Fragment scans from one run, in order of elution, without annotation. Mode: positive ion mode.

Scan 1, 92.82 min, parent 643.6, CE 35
(223.0,6) / (308.5,4) / (309.6,4) / (335.4,100) / (336.5,27) / (344.2,4) / (365.7,5) / (546.3,5) / (565.2,6) / (585.5,5) / (594.6,4) / (607.2,4) / (612.3,7) / (625.4,40)

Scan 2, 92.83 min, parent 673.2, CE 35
(269.0,17) / (285.0,18) / (410.2,27) / (432.3,28) / (443.5,22) / (531.3,16) / (543.3,23) / (552.2,17) / (568.0,30) / (569.2,17) / (590.9,28) / (627.4,17) / (654.6,100) / (655.4,90)

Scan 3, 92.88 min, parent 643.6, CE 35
(308.3,12) / (324.7,7) / (335.5,100) / (336.3,65) / (357.3,9) / (372.3,10) / (453.2,11) / (506.5,9) / (576.2,12) / (583.1,10) / (597.3,9) / (607.5,7) / (625.4,37) / (626.4,6)

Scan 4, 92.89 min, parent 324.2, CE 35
(212.0,4) / (268.1,100) / (306.1,3)

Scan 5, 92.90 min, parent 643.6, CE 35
(267.3,25) / (335.3,73) / (336.5,100) / (337.3,51) / (459.3,39) / (523.2,28) / (547.2,20) / (570.0,18) / (581.1,21) / (598.5,18) / (600.4,23) / (601.2,21) / (608.9,28) / (627.1,75)

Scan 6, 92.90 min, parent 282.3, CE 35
(94.9,8) / (121.0,6) / (122.9,6) / (128.1,7) / (149.0,12) / (156.0,7) / (163.1,11) / (177.1,11) / (184.1,7) / (212.1,8) / (246.3,7) / (247.2,100) / (264.4,15) / (265.2,100)

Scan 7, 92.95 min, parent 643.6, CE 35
(205.3,6) / (308.3,7) / (334.8,7) / (335.4,100) / (336.4,20) / (349.0,6) / (357.2,5) / (392.6,7) / (409.0,6) / (511.5,8) / (625.1,27) / (626.1,7) / (626.8,5) / (643.5,5)

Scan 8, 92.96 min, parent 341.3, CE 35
(121.0,3) / (135.0,5) / (142.9,5) / (149.0,4) / (168.9,4) / (172.9,7) / (183.0,3) / (211.1,3) / (247.2,7) / (295.0,6) / (299.2,5) / (305.1,3) / (323.2,100) / (325.0,3)

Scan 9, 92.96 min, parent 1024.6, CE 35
(428.4,3) / (592.2,4) / (595.2,3) / (678.5,26) / (696.5,24) / (714.4,8) / (719.9,4) / (842.4,45) / (860.4,81) / (878.2,17) / (962.2,3) / (965.8,3) / (988.4,5) / (1006.4,100)

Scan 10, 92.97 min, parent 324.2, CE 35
(212.1,3) / (268.2,100) / (306.1,3)

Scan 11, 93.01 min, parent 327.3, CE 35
(94.9,2) / (96.9,2) / (129.9,3) / (143.1,4) / (165.9,2) / (200.1,2) / (212.9,2) / (214.1,6) / (228.2,4) / (249.1,3) / (250.2,7) / (282.2,6) / (292.1,4) / (310.2,100)

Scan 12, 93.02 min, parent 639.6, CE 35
(205.0,13) / (285.5,11) / (319.2,13) / (369.1,23) / (371.4,27) / (373.3,17) / (387.2,48) / (389.2,100) / (406.4,16) / (549.2,10) / (610.3,13) / (611.5,24) / (621.5,99) / (629.7,15)

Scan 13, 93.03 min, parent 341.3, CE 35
(108.9,3) / (121.0,6) / (134.9,3) / (142.9,3) / (161.0,4) / (173.0,4) / (245.2,3) / (247.3,7) / (283.2,4) / (295.2,4) / (299.2,3) / (305.4,4) / (313.2,5) / (323.2,100)

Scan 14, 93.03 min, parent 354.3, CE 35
(109.1,1) / (129.0,2) / (145.0,1) / (206.1,1) / (266.8,1) / (270.3,1) / (280.2,2) / (295.1,5) / (313.2,100) / (331.0,45) / (336.1,20) / (337.2,3)

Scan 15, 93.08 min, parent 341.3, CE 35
(107.0,2) / (120.9,5) / (135.0,3) / (142.9,5) / (149.0,3) / (151.1,2) / (159.0,4) / (162.9,3) / (169.0,2) / (173.0,7) / (247.2,7) / (295.3,4) / (305.1,10) / (323.2,100)

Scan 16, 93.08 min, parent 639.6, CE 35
(201.0,9) / (268.4,9) / (283.4,9) / (341.0,10) / (371.3,19) / (387.4,14) / (388.8,12) / (389.4,53) / (406.7,54) / (449.4,8) / (603.9,18) / (611.3,24) / (621.4,100) / (622.7,17)

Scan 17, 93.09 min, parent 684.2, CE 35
(223.0,6) / (250.7,5) / (266.9,6) / (295.0,4) / (325.1,11) / (340.9,62) / (355.0,23) / (358.3,6) / (429.0,100) / (481.5,5) / (625.6,12) / (643.0,5) / (665.9,4) / (666.6,7)

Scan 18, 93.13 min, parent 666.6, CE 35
(281.4,27) / (287.2,94) / (417.5,19) / (429.2,20) / (439.6,20) / (469.1,35) / (497.7,20) / (535.2,100) / (599.5,35) / (618.8,20) / (631.4,52) / (648.9,30) / (649.6,92) / (650.7,21)

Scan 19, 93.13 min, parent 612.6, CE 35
(221.0,27) / (282.2,51) / (303.5,29) / (305.4,100) / (356.0,26) / (357.2,28) / (445.1,26) / (464.2,40) / (508.1,30) / (545.4,68) / (563.4,64) / (570.4,29) / (594.6,87) / (595.5,90)

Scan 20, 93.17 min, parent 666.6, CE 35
(287.1,97) / (295.3,14) / (487.3,15) / (535.1,40) / (540.5,21) / (551.3,17) / (607.3,21) / (611.2,22) / (621.4,15) / (623.5,17) / (631.5,54) / (635.5,14) / (649.4,100) / (650.3,28)

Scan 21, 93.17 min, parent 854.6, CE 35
(247.0,12) / (291.2,6) / (317.0,7) / (352.3,6) / (421.2,7) / (423.1,6) / (478.7,12) / (537.1,21) / (579.1,8) / (749.5,11) / (792.6,6) / (795.4,9) / (826.0,8) / (837.4,100)

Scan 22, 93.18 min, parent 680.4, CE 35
(237.3,9) / (309.4,10) / (310.4,18) / (313.7,6) / (323.4,7) / (337.3,15) / (348.4,11) / (399.1,100) / (617.0,8) / (619.7,8) / (620.8,11) / (662.0,22) / (662.8,6) / (665.4,17)

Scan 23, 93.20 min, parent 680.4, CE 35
(264.4,5) / (275.2,9) / (295.3,6) / (337.2,7) / (399.3,100) / (470.5,13) / (599.4,11) / (606.3,7) / (631.1,7) / (634.0,8) / (644.7,20) / (661.4,28) / (662.4,23) / (663.4,6)

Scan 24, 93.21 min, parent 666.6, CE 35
(287.1,100) / (297.2,22) / (337.2,20) / (385.3,22) / (428.9,29) / (435.4,18) / (535.3,89) / (593.9,16) / (608.5,21) / (610.4,17) / (631.3,70) / (635.5,18) / (649.1,32) / (650.0,25)

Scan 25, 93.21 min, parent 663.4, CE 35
(495.2,2) / (551.3,47) / (576.6,1) / (607.3,100) / (628.2,2) / (644.3,2) / (645.4,4) / (646.1,1)

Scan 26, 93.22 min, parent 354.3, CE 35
(111.1,1) / (128.9,1) / (172.9,1) / (267.1,4) / (295.2,8) / (313.2,100) / (318.9,2) / (323.2,1) / (331.0,43) / (336.2,22) / (337.3,6) / (339.1,1) / (345.2,1)

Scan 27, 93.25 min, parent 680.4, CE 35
(304.1,4) / (309.0,6) / (363.1,4) / (365.2,5) / (381.4,4) / (399.1,100) / (450.5,4) / (487.9,9) / (533.6,4) / (631.2,7) / (645.2,6) / (655.1,5) / (661.4,8) / (662.6,14)

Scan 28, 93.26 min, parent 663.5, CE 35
(495.2,5) / (551.2,41) / (607.4,100) / (645.5,2)

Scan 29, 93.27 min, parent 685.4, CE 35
(221.0,4) / (287.2,3) / (341.1,10) / (342.0,11) / (356.1,5) / (421.4,100) / (429.0,18) / (430.0,28) / (439.3,6) / (621.7,3) / (625.4,7) / (626.4,5) / (643.8,4) / (667.6,7)

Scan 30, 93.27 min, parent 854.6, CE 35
(247.6,6) / (294.8,6) / (415.5,5) / (466.1,5) / (487.6,4) / (532.2,6) / (573.3,8) / (617.5,14) / (749.8,7) / (764.1,7) / (793.5,8) / (811.5,6) / (827.5,8) / (837.2,100)

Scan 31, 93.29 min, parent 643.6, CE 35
(206.3,6) / (310.1,5) / (334.9,7) / (335.5,100) / (336.5,48) / (377.5,6) / (434.3,6) / (471.4,5) / (542.2,5) / (597.0,12) / (602.0,11) / (605.6,10) / (612.8,6) / (625.2,31)

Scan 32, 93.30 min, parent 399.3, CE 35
(126.9,36) / (144.9,37) / (219.2,34) / (235.0,15) / (237.1,100) / (255.0,22) / (291.3,14) / (317.4,19) / (327.3,13) / (333.2,27) / (345.3,91) / (353.4,14) / (363.3,36) / (381.2,77)

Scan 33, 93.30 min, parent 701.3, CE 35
(279.3,24) / (315.4,20) / (329.2,55) / (375.7,19) / (429.4,48) / (437.2,30) / (455.1,25) / (491.2,20) / (493.3,20) / (531.5,28) / (640.5,27) / (641.3,40) / (682.7,89) / (683.5,100)

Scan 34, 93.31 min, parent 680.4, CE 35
(349.1,23) / (353.3,11) / (399.2,45) / (400.2,100) / (457.2,15) / (475.1,17) / (479.4,19) / (495.4,11) / (498.6,11) / (551.4,12) / (566.8,17) / (621.8,11) / (645.5,13) / (663.3,45)

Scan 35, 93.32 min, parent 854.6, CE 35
(291.1,15) / (309.1,8) / (353.1,7) / (367.1,6) / (380.3,4) / (422.8,7) / (441.3,7) / (498.1,7) / (561.4,4) / (624.5,11) / (643.0,10) / (749.5,5) / (819.8,7) / (837.4,100)

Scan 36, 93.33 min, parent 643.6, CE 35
(309.2,4) / (330.8,4) / (335.4,100) / (336.5,11) / (337.6,4) / (350.8,3) / (392.3,6) / (463.2,7) / (481.1,7) / (497.6,3) / (548.9,3) / (598.3,6) / (608.3,3) / (625.1,19)

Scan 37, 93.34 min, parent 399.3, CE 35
(127.0,33) / (144.9,38) / (219.2,30) / (235.1,20) / (237.2,86) / (254.7,11) / (255.3,15) / (317.3,14) / (327.1,10) / (333.3,32) / (345.2,100) / (363.3,48) / (367.1,11) / (381.2,67)

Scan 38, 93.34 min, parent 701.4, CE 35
(201.1,16) / (336.3,29) / (395.0,20) / (401.1,18) / (431.6,18) / (459.4,31) / (522.0,19) / (568.4,23) / (617.9,18) / (640.2,19) / (659.8,24) / (665.5,26) / (682.6,47) / (683.4,100)

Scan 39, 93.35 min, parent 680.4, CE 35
(238.2,21) / (305.1,20) / (384.0,12) / (399.2,50) / (400.2,71) / (406.4,15) / (501.4,16) / (527.4,13) / (569.7,16) / (593.6,15) / (603.0,24) / (631.3,26) / (663.3,100) / (672.2,26)

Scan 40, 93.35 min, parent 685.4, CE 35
(287.0,5) / (341.0,10) / (342.0,9) / (355.3,6) / (356.2,6) / (390.5,3) / (421.3,100) / (429.0,15) / (429.9,33) / (439.3,6) / (625.4,7) / (626.6,3) / (666.6,4) / (668.5,3)

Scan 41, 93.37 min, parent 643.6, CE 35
(308.3,5) / (335.4,100) / (336.5,47) / (341.2,7) / (399.1,4) / (413.3,4) / (445.6,5) / (529.3,7) / (534.0,4) / (537.0,3) / (597.8,11) / (599.7,6) / (625.1,7) / (625.8,8)

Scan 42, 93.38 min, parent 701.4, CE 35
(237.2,26) / (353.4,27) / (369.1,34) / (375.5,24) / (415.3,19) / (437.2,59) / (527.3,21) / (614.9,44) / (628.8,34) / (633.5,19) / (639.4,25) / (665.2,33) / (682.4,46) / (683.5,100)

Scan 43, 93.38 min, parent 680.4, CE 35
(293.3,7) / (311.7,11) / (399.0,65) / (400.1,100) / (411.3,8) / (430.8,10) / (487.2,7) / (539.3,10) / (575.3,8) / (576.0,12) / (644.6,12) / (649.7,9) / (662.6,11) / (663.4,57)

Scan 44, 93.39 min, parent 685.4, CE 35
(287.2,3) / (325.2,4) / (341.0,9) / (342.1,20) / (355.1,9) / (356.0,5) / (421.2,100) / (422.2,4) / (429.1,15) / (430.1,33) / (439.3,4) / (625.4,13) / (626.5,4) / (643.0,4)

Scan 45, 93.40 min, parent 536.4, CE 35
(298.2,13) / (349.3,17) / (409.5,9) / (428.6,9) / (436.4,15) / (449.3,11) / (451.1,15) / (467.3,15) / (476.1,16) / (477.4,25) / (482.1,13) / (491.2,9) / (518.4,100) / (519.6,10)

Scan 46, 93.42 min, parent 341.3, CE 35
(121.0,5) / (135.0,5) / (142.9,4) / (157.0,3) / (158.9,4) / (173.1,9) / (211.0,3) / (245.1,3) / (247.2,6) / (283.1,3) / (299.2,3) / (305.2,5) / (313.2,3) / (323.2,100)

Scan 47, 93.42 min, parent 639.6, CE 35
(219.1,11) / (249.2,9) / (323.3,10) / (369.2,12) / (371.3,45) / (373.2,10) / (387.2,18) / (389.3,85) / (406.8,32) / (503.3,10) / (563.0,8) / (611.6,27) / (621.5,100) / (622.5,17)

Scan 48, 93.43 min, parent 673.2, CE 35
(415.0,29) / (417.3,51) / (475.4,90) / (500.3,54) / (557.4,55) / (567.0,28) / (568.1,67) / (598.1,33) / (619.5,24) / (623.3,40) / (637.3,32) / (654.6,100) / (655.3,97) / (656.1,35)

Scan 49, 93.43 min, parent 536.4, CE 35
(297.3,43) / (334.1,31) / (339.2,35) / (421.5,30) / (456.0,50) / (465.3,42) / (479.0,42) / (490.2,66) / (491.3,38) / (500.7,34) / (505.2,44) / (518.0,84) / (518.9,100) / (519.8,28)

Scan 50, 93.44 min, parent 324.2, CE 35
(212.1,3) / (268.1,100) / (305.9,2)

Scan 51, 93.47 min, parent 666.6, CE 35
(286.9,69) / (411.6,17) / (496.5,25) / (497.6,19) / (548.5,18) / (585.5,22) / (595.3,25) / (607.6,26) / (610.3,100) / (617.3,18) / (630.9,23) / (633.5,32) / (649.1,61) / (649.9,18)

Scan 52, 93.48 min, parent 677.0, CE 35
(264.4,10) / (310.2,10) / (313.1,13) / (360.5,10) / (420.2,27) / (431.3,11) / (519.2,44) / (613.9,14) / (630.3,11) / (635.1,11) / (641.5,13) / (657.8,19) / (658.5,100) / (659.4,30)

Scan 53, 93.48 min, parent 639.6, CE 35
(335.2,8) / (371.3,7) / (387.1,5) / (389.3,58) / (391.1,7) / (406.7,28) / (549.2,9) / (563.2,6) / (565.2,5) / (575.5,9) / (581.2,9) / (606.5,7) / (611.5,20) / (621.4,100)

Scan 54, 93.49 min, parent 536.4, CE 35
(154.7,19) / (163.0,21) / (297.4,22) / (335.3,17) / (339.5,16) / (344.2,18) / (462.4,21) / (490.2,23) / (491.1,18) / (505.2,17) / (518.5,100) / (519.4,53) / (520.6,29) / (521.4,22)

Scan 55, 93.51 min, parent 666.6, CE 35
(287.2,76) / (492.8,22) / (496.0,44) / (520.3,33) / (535.1,22) / (536.9,29) / (554.5,24) / (608.4,45) / (609.2,37) / (610.4,100) / (620.4,25) / (647.9,29) / (648.8,90) / (649.6,41)

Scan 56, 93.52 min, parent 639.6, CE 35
(217.2,8) / (312.9,8) / (333.4,9) / (369.2,28) / (371.3,26) / (387.2,15) / (389.1,72) / (406.4,8) / (407.1,37) / (426.6,9) / (551.3,9) / (565.3,13) / (611.5,51) / (621.4,100)

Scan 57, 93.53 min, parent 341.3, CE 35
(121.0,6) / (135.1,4) / (157.0,3) / (159.0,7) / (169.0,5) / (173.1,9) / (183.2,3) / (205.2,3) / (245.2,3) / (247.3,9) / (295.3,3) / (299.4,4) / (305.2,7) / (323.2,100)

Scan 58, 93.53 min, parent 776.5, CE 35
(254.9,6) / (363.2,8) / (431.4,6) / (460.4,6) / (505.5,7) / (509.2,8) / (566.6,6) / (584.0,11) / (643.8,7) / (713.2,6) / (738.1,5) / (741.0,16) / (758.1,8) / (759.2,100)

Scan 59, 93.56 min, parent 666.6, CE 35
(227.2,27) / (281.0,24) / (287.1,59) / (309.4,27) / (337.1,53) / (351.1,39) / (373.2,24) / (599.8,25) / (610.3,100) / (617.9,24) / (631.1,46) / (634.8,32) / (648.6,54) / (649.9,37)

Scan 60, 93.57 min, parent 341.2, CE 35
(121.0,5) / (135.1,4) / (142.9,5) / (149.1,3) / (159.1,3) / (169.1,6) / (172.9,7) / (186.9,3) / (247.3,6) / (295.2,4) / (299.5,4) / (305.3,4) / (313.3,3) / (323.2,100)

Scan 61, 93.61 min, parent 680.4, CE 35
(235.3,5) / (237.1,5) / (293.2,5) / (310.1,4) / (381.4,10) / (399.1,100) / (444.8,4) / (501.4,4) / (631.1,8) / (634.4,11) / (642.0,5) / (645.1,8) / (661.7,10) / (662.4,16)

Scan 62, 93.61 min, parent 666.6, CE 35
(281.6,27) / (287.1,100) / (385.1,23) / (401.6,15) / (429.0,30) / (473.7,15) / (535.0,79) / (581.2,17) / (608.8,34) / (626.6,23) / (631.2,17) / (639.2,24) / (648.9,19) / (649.9,40)

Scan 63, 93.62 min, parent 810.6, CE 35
(290.8,12) / (291.5,5) / (335.0,5) / (397.0,4) / (410.7,4) / (423.0,5) / (667.9,6) / (705.0,7) / (714.6,4) / (724.7,5) / (749.1,4) / (775.1,5) / (793.3,100) / (800.8,7)

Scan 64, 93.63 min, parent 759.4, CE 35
(221.0,22) / (435.9,21) / (445.3,25) / (551.3,24) / (561.5,21) / (564.0,24) / (584.2,28) / (629.4,22) / (655.5,32) / (701.3,24) / (722.9,27) / (723.7,47) / (740.8,56) / (741.5,100)

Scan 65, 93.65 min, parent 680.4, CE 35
(219.1,7) / (235.3,7) / (247.2,8) / (309.5,7) / (310.4,7) / (381.5,8) / (399.2,100) / (424.0,7) / (516.1,7) / (547.3,6) / (564.4,6) / (604.5,7) / (643.6,12) / (662.0,44)

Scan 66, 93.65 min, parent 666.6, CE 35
(287.1,73) / (288.1,15) / (309.1,23) / (329.0,20) / (341.0,24) / (349.3,21) / (361.2,17) / (407.5,19) / (517.1,20) / (535.3,46) / (536.5,23) / (613.9,17) / (617.8,16) / (649.3,100)

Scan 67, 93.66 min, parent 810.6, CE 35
(255.1,4) / (291.2,13) / (317.2,5) / (335.2,7) / (353.2,5) / (378.5,6) / (469.3,5) / (573.3,4) / (643.1,4) / (705.0,5) / (764.5,4) / (782.4,4) / (792.7,26) / (793.5,100)

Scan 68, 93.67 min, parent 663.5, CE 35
(407.4,2) / (495.3,7) / (551.2,53) / (603.3,1) / (607.3,100) / (644.6,2) / (645.4,4)

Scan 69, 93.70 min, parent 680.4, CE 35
(237.2,7) / (254.8,10) / (354.2,6) / (399.1,100) / (429.9,7) / (447.5,6) / (507.6,6) / (516.8,7) / (593.4,6) / (609.3,5) / (612.8,5) / (661.5,8) / (662.2,36) / (663.0,8)

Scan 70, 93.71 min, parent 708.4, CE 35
(309.6,4) / (313.2,3) / (331.4,5) / (349.1,3) / (427.1,17) / (595.6,3) / (607.3,8) / (633.4,5) / (661.8,4) / (663.3,100) / (672.4,5) / (673.3,6) / (689.5,7) / (690.5,8)

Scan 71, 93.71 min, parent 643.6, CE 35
(333.3,30) / (335.5,98) / (336.5,100) / (337.3,39) / (418.8,26) / (473.3,42) / (499.7,38) / (505.3,98) / (523.0,38) / (559.2,21) / (577.4,38) / (608.2,51) / (626.5,99) / (627.4,74)

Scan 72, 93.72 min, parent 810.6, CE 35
(265.1,6) / (291.1,13) / (311.4,6) / (453.0,4) / (492.0,4) / (564.6,5) / (573.0,10) / (593.3,4) / (606.5,5) / (661.5,4) / (736.2,5) / (749.0,8) / (793.1,100) / (793.7,8)

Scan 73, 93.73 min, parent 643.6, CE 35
(249.0,4) / (255.2,4) / (308.2,17) / (335.4,100) / (336.4,38) / (337.4,9) / (355.8,5) / (374.3,8) / (508.3,6) / (511.1,7) / (583.3,8) / (608.4,4) / (625.3,21) / (626.5,9)

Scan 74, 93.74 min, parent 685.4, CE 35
(287.3,5) / (341.0,16) / (342.1,21) / (355.1,4) / (421.3,100) / (429.0,26) / (430.1,36) / (439.3,4) / (445.1,3) / (625.5,13) / (626.5,9) / (644.0,4) / (656.7,4) / (667.2,8)

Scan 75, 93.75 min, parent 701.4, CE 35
(370.0,34) / (403.1,30) / (429.2,62) / (441.3,38) / (448.4,31) / (449.2,32) / (597.5,30) / (617.1,100) / (627.2,51) / (637.1,83) / (638.2,32) / (641.7,31) / (655.1,32) / (683.1,54)

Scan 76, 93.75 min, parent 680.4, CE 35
(301.1,26) / (309.5,16) / (348.9,13) / (399.2,64) / (400.2,100) / (473.3,14) / (551.3,13) / (565.4,18) / (589.7,14) / (614.2,25) / (625.7,24) / (645.2,19) / (663.5,43) / (680.5,17)

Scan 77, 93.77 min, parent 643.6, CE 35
(268.1,2) / (295.2,2) / (308.3,5) / (335.4,100) / (336.5,23) / (337.6,5) / (372.0,2) / (451.3,2) / (492.8,2) / (505.4,3) / (565.2,2) / (583.8,3) / (625.4,16) / (626.4,7)

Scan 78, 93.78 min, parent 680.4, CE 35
(379.5,13) / (381.3,13) / (385.0,13) / (399.1,67) / (400.1,100) / (471.3,12) / (525.3,13) / (546.4,21) / (577.6,13) / (623.3,14) / (635.2,27) / (645.7,14) / (662.5,27) / (663.6,41)

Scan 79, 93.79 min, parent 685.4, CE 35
(222.4,3) / (325.1,3) / (341.1,13) / (342.1,11) / (356.1,7) / (359.3,3) / (421.3,100) / (429.0,14) / (430.1,29) / (439.3,4) / (625.3,9) / (626.6,4) / (666.5,3) / (667.5,6)

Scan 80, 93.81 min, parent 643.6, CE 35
(308.4,14) / (335.4,100) / (336.4,39) / (379.2,6) / (381.6,6) / (457.1,6) / (503.4,6) / (522.4,7) / (523.1,5) / (597.5,9) / (601.7,8) / (625.2,33) / (626.6,22) / (644.0,11)

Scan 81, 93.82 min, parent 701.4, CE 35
(201.3,54) / (214.3,41) / (219.1,42) / (310.2,40) / (551.6,37) / (553.8,75) / (597.2,36) / (624.6,51) / (655.3,74) / (659.7,60) / (673.0,42) / (682.3,97) / (683.2,100) / (701.5,42)

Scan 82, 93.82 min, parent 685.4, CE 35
(287.2,5) / (341.2,12) / (342.1,11) / (354.9,5) / (356.1,8) / (359.5,4) / (421.3,100) / (429.2,10) / (430.1,20) / (439.3,4) / (625.4,6) / (626.5,3) / (666.2,7) / (667.4,3)

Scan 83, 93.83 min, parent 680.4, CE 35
(301.2,11) / (309.1,14) / (345.5,15) / (373.2,12) / (385.3,19) / (398.9,48) / (400.1,100) / (533.3,10) / (581.5,12) / (621.4,16) / (631.2,14) / (635.5,12) / (649.5,15) / (663.1,72)

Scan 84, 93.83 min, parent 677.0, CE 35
(282.1,28) / (288.5,11) / (310.4,17) / (327.8,12) / (384.3,10) / (402.2,13) / (438.1,13) / (519.4,26) / (533.4,14) / (641.6,19) / (645.0,11) / (646.2,11) / (658.4,100) / (659.4,56)

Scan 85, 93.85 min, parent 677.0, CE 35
(282.3,20) / (310.2,22) / (364.2,19) / (370.5,15) / (399.3,51) / (519.5,38) / (520.6,28) / (531.3,23) / (623.5,16) / (627.2,17) / (640.4,16) / (641.3,15) / (658.5,100) / (659.7,85)

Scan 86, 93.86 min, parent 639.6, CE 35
(219.1,10) / (369.4,15) / (371.2,54) / (387.3,71) / (389.2,100) / (406.8,44) / (449.2,10) / (523.0,15) / (577.4,13) / (603.4,13) / (607.5,20) / (611.3,90) / (621.2,93) / (622.0,17)

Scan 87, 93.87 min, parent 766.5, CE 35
(255.0,5) / (291.3,9) / (317.2,6) / (335.0,11) / (379.2,4) / (397.3,5) / (411.0,6) / (623.4,7) / (661.5,9) / (663.6,3) / (705.5,6) / (708.6,3) / (748.8,14) / (749.5,100)

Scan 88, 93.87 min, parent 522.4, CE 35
(184.0,33) / (270.3,2) / (271.2,1) / (296.4,1) / (299.2,1) / (309.4,1) / (331.6,1) / (356.2,1) / (476.4,1) / (504.4,100) / (505.1,2)

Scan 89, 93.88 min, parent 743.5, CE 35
(265.2,11) / (317.8,12) / (425.9,11) / (544.1,11) / (567.3,17) / (569.7,17) / (583.7,11) / (589.4,12) / (608.2,13) / (657.2,12) / (698.9,16) / (707.3,20) / (724.8,37) / (725.5,100)

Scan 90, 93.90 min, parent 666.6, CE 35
(243.2,26) / (267.1,22) / (287.2,19) / (384.2,19) / (425.7,19) / (493.8,17) / (535.1,43) / (554.6,23) / (581.0,24) / (610.3,29) / (630.8,46) / (635.0,24) / (648.3,100) / (649.5,22)

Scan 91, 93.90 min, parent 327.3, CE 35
(128.8,3) / (130.0,3) / (155.0,2) / (156.0,2) / (184.1,2) / (214.1,6) / (228.1,2) / (249.4,4) / (250.2,5) / (279.2,2) / (282.1,10) / (292.3,2) / (296.9,2) / (310.2,100)

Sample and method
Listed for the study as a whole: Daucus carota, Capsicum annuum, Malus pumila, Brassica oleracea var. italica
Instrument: LTQ-FT (Thermo Fisher Scientific)
Sample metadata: organism: Capsicum annuum; isolate: KDRI2022_SE62_KP009; tissue: fruit
Dataset: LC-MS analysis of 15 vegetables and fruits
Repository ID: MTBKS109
